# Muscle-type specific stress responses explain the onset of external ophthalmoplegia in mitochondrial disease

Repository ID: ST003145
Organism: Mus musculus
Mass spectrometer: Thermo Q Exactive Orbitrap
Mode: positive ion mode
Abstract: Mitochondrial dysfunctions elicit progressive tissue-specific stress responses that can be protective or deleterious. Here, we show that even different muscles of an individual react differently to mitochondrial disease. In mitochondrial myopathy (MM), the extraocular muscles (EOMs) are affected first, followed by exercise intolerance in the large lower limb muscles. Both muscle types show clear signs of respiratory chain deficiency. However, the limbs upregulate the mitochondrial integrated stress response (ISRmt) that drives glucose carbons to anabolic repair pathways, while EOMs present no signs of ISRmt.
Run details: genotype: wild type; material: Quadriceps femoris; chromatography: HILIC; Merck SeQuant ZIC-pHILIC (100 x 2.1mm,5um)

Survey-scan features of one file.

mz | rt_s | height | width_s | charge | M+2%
233.149 | 822 | 2.9e5 | 11 | - | -
193.134 | 822 | 1.9e5 | 46 | - | -
212.085 | 822 | 1.5e5 | 33 | - | -
157.097 | 823 | 2.3e6 | 7 | 1 | -
60.081 | 823 | 1.7e6 | 12 | 1 | -
104.112 | 823 | 6.5e5 | 14 | - | -
185.128 | 823 | 5.2e5 | 5 | - | -
104.101 | 823 | 5.0e5 | 12 | - | -
139.123 | 823 | 4.5e5 | 170 | - | -
130.086 | 823 | 3.2e5 | 18 | - | -
214.647 | 823 | 2.4e5 | 6 | - | -
140.118 | 823 | 2.2e5 | 25 | - | -
70.065 | 823 | 1.4e5 | 6 | - | -
190.157 | 823 | 1.4e5 | 12 | - | -
144.138 | 823 | 1.3e5 | 13 | - | -
104.114 | 824 | 3.2e5 | 9 | - | -
104.221 | 824 | 1.6e5 | 9 | - | -
348.232 | 825 | 2.8e5 | 24 | - | -
86.060 | 825 | 2.7e5 | 60 | - | -
97.040 | 825 | 2.3e5 | 80 | - | -
104.119 | 825 | 1.9e5 | 6 | - | -
104.099 | 825 | 1.8e5 | 16 | - | -
104.111 | 826 | 1.2e6 | 12 | - | -
347.229 | 829 | 2.1e6 | 20 | - | -
104.071 | 829 | 1.6e6 | 25 | - | -
369.250 | 829 | 3.8e5 | 13 | 1 | -
300.984 | 829 | 2.2e5 | 93 | - | -
228.171 | 830 | 1.0e6 | 19 | 1 | -
191.139 | 830 | 9.5e5 | 14 | 1 | -
340.223 | 830 | 6.4e5 | 18 | - | -
359.256 | 830 | 5.5e5 | 18 | - | -
229.155 | 830 | 4.5e5 | 19 | 1 | -
59.061 | 831 | 1.4e6 | 5 | - | -
357.259 | 832 | 2.7e5 | 12 | - | -
357.273 | 835 | 1.9e5 | 17 | - | -
183.149 | 836 | 2.8e5 | 21 | - | -
204.134 | 836 | 2.0e5 | 15 | - | -
116.071 | 837 | 1.5e6 | 19 | 1 | -
115.087 | 837 | 6.6e5 | 18 | - | -
70.065 | 837 | 4.7e5 | 20 | 1 | -
